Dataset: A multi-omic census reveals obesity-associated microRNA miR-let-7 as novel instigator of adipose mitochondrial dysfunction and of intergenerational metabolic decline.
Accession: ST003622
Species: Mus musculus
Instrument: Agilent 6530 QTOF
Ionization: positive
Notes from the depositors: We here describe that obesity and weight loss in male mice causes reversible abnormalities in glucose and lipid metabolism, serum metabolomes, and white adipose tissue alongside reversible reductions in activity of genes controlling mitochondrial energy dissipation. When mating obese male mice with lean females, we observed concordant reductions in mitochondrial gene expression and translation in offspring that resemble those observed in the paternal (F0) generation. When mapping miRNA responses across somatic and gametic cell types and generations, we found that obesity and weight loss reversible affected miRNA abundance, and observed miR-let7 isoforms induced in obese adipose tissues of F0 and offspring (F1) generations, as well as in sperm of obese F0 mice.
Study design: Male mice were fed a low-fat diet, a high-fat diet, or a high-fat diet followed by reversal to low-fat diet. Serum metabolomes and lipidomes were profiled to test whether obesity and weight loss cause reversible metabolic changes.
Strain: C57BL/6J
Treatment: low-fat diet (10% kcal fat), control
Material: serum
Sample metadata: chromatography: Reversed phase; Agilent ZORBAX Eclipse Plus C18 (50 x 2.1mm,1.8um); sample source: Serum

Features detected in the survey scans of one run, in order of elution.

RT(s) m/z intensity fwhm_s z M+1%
521 509.275 6.9e2 4 - -
522 406.200 1.6e3 7 - -
522 435.332 9.6e2 6 - -
522 459.270 7.6e2 4 - -
522 722.509 7.5e2 3 - -
522 227.124 1.5e3 6 - -
522 273.167 7.4e2 10 - -
523 121.139 1.4e3 8 - -
523 498.898 1.2e3 1 - -
523 147.073 9.0e2 2 - -
523 150.024 8.9e2 4 - -
523 438.503 9.9e2 3 - -
523 448.347 8.3e2 3 - -
523 983.703 7.6e2 5 - -
524 455.302 1.8e3 4 - -
524 406.206 1.5e3 2 1 34
524 261.126 9.7e2 3 - -
524 1013.669 8.6e2 18 - -
524 360.340 8.5e2 13 - -
524 195.122 8.5e2 9 - -
524 361.220 7.4e2 2 - -
524 362.929 1.5e3 7 - -
524 480.238 1.4e3 9 - -
524 383.203 1.3e3 5 - -
524 229.270 7.3e2 2 - -
524 448.352 7.1e2 5 - -
524 145.984 2.5e3 28 - -
524 217.105 1.6e3 19 - -
524 663.454 1.2e3 6 - -
524 702.863 1.0e3 10 - -
525 468.421 2.7e3 4 - -
525 114.068 1.2e3 10 - -
525 342.372 1.5e3 4 - -
525 135.004 8.7e2 12 - -
525 722.502 8.5e2 5 - -
525 941.702 7.6e2 9 - -
525 100.183 7.5e2 3 - -
525 143.032 2.2e3 26 - -
525 469.414 1.3e3 7 - -
525 471.263 8.6e2 4 - -
525 294.178 8.4e2 3 - -
525 894.478 6.9e2 2 - -
526 496.417 8.3e2 4 - -
526 426.312 8.0e2 4 - -
526 122.094 1.4e3 30 - -
526 974.806 6.9e2 11 - -
526 985.717 6.9e2 14 - -
526 599.632 6.9e2 10 - -
527 362.924 1.6e3 8 - -
527 406.199 1.4e3 4 - -
527 997.686 8.7e2 4 - -
527 352.338 8.6e2 11 - -
527 158.965 1.2e3 7 - -
527 158.153 8.7e2 23 - -
527 417.296 1.2e3 5 - -
528 983.718 8.7e2 5 - -
528 304.298 8.7e2 11 - -
528 861.616 7.7e2 4 - -
528 678.478 7.4e2 4 - -
528 182.189 1.1e3 3 - -
529 455.299 1.9e3 2 - -
529 217.102 1.4e3 2 - -
529 943.990 1.5e3 34 1 28
529 435.333 1.0e3 4 - -
529 276.170 9.8e2 6 - -
530 859.605 2.9e3 7 - -
530 899.446 8.9e2 12 - -
530 598.628 8.5e2 8 - -
530 943.978 1.2e3 3 - -
530 426.309 9.5e2 10 - -
530 273.166 8.7e2 13 - -
531 158.964 1.6e3 21 - -
531 195.124 7.6e2 8 - -
531 147.078 8.5e2 4 - -
531 100.156 1.3e3 9 - -
532 923.010 1.1e3 9 - -
532 452.517 8.8e2 4 - -
532 447.346 2.1e3 18 1 41
532 458.279 1.8e3 6 - -
532 90.935 8.0e2 5 - -
532 496.420 7.4e2 4 - -
532 413.317 7.1e2 5 - -
532 810.552 8.5e2 17 1 50
533 722.500 1.0e3 6 - -
533 349.232 9.0e2 3 - -
533 408.369 8.1e2 2 - -
533 435.340 7.1e2 2 - -
533 906.825 9.0e2 13 - -
533 327.184 7.3e2 2 - -
533 425.213 1.5e3 6 - -
533 664.458 7.2e2 10 - -
533 716.555 7.1e2 5 1 57
534 145.114 1.1e3 2 - -
534 294.940 1.1e3 5 - -
534 770.852 8.4e2 5 - -
534 349.238 8.1e2 3 - -
534 145.077 2.0e3 3 - -
534 435.330 9.3e2 3 - -
534 332.328 7.0e2 3 - -
535 455.301 1.9e3 2 - -
535 403.237 1.0e3 6 - -
535 983.704 9.0e2 10 - -
535 406.204 1.6e3 10 - -
535 257.302 1.0e3 8 - -
535 276.170 1.0e3 2 - -
535 997.693 9.0e2 5 - -
535 434.334 4.2e3 15 - -
535 405.303 1.4e3 2 - -
535 184.984 8.4e2 3 - -
535 459.279 7.7e2 4 - -
536 217.108 1.3e3 6 - -
536 182.192 1.0e3 6 - -
536 459.286 8.9e2 2 - -
536 418.294 8.1e2 4 - -
536 340.359 1.8e3 11 - -
536 678.472 9.0e2 22 1 52
536 371.319 7.9e2 4 - -
536 458.276 1.3e3 4 - -
536 147.079 9.9e2 7 - -
536 672.517 8.3e2 2 - -
536 448.350 7.4e2 5 - -
536 838.836 7.2e2 15 - -
537 145.985 2.4e3 20 - -
537 943.986 1.8e3 19 - -
537 628.501 1.4e3 4 - -
537 352.334 8.7e2 5 - -
537 430.909 2.1e3 7 - -
537 501.166 1.1e3 17 - -
537 242.924 9.1e2 10 - -
537 298.342 9.0e2 9 - -
538 859.606 3.8e3 9 - -
538 634.876 1.2e3 18 - -
538 685.433 7.6e2 4 - -
538 293.175 3.1e3 14 - -
538 458.284 1.4e3 4 - -
538 861.603 8.1e2 17 - -
538 284.333 8.0e2 4 - -
538 124.086 7.9e2 16 - -
538 1013.687 7.3e2 2 - -
538 766.525 6.9e2 2 - -
538 455.309 2.2e3 5 - -
538 584.470 1.8e3 4 1 36
538 217.103 1.6e3 21 - -
538 360.341 7.7e2 10 - -
539 143.033 2.4e3 21 - -
539 860.611 2.0e3 14 - -
539 480.233 1.7e3 13 1 36
539 362.928 1.5e3 2 - -
539 276.171 1.2e3 3 - -
539 941.701 9.9e2 22 - -
539 441.523 9.0e2 3 - -
539 999.681 7.7e2 3 - -
539 294.183 7.6e2 3 - -
539 430.915 2.3e3 11 - -
539 405.298 1.6e3 33 - -
539 943.995 1.3e3 3 - -
539 770.856 8.3e2 3 - -
539 383.207 8.0e2 5 - -
539 509.281 7.7e2 3 - -
539 498.902 1.7e3 20 - -
539 540.445 1.7e3 4 1 44
539 485.191 1.4e3 24 - -
539 458.278 1.3e3 2 - -
539 294.936 8.9e2 8 - -
540 702.863 1.2e3 11 - -
540 422.322 1.3e3 3 - -
540 722.499 7.1e2 4 - -
540 121.170 7.1e2 11 - -
540 60.045 1.8e3 5 - -
540 100.155 1.3e3 4 - -
540 103.130 1.2e3 23 - -
540 64.081 1.0e3 19 - -
540 458.341 8.8e2 4 - -
541 923.014 9.4e2 5 - -
541 229.272 9.2e2 22 - -
541 100.183 7.6e2 22 - -
541 304.297 7.2e2 5 - -
541 496.416 2.0e3 4 1 43
541 145.079 1.9e3 2 - -
541 663.453 1.3e3 17 - -
541 261.129 1.1e3 7 - -
541 501.371 9.2e2 5 - -
541 501.162 8.9e2 2 - -
541 921.998 3.2e3 9 - -
541 293.171 2.9e3 2 1 25
541 452.392 2.0e3 5 - -
541 369.294 1.9e3 3 - -
541 413.319 1.8e3 4 - -
541 364.340 1.6e3 3 - -
542 147.986 1.2e3 4 - -
542 195.121 9.0e2 7 - -
542 274.270 7.3e2 4 - -
542 368.418 7.1e2 3 - -
542 406.203 1.6e3 4 - -
542 182.190 1.4e3 2 - -
543 406.199 1.5e3 4 - -
543 430.914 1.8e3 6 - -
543 435.336 1.1e3 25 - -
543 1013.657 9.1e2 4 - -
543 459.274 9.0e2 5 - -
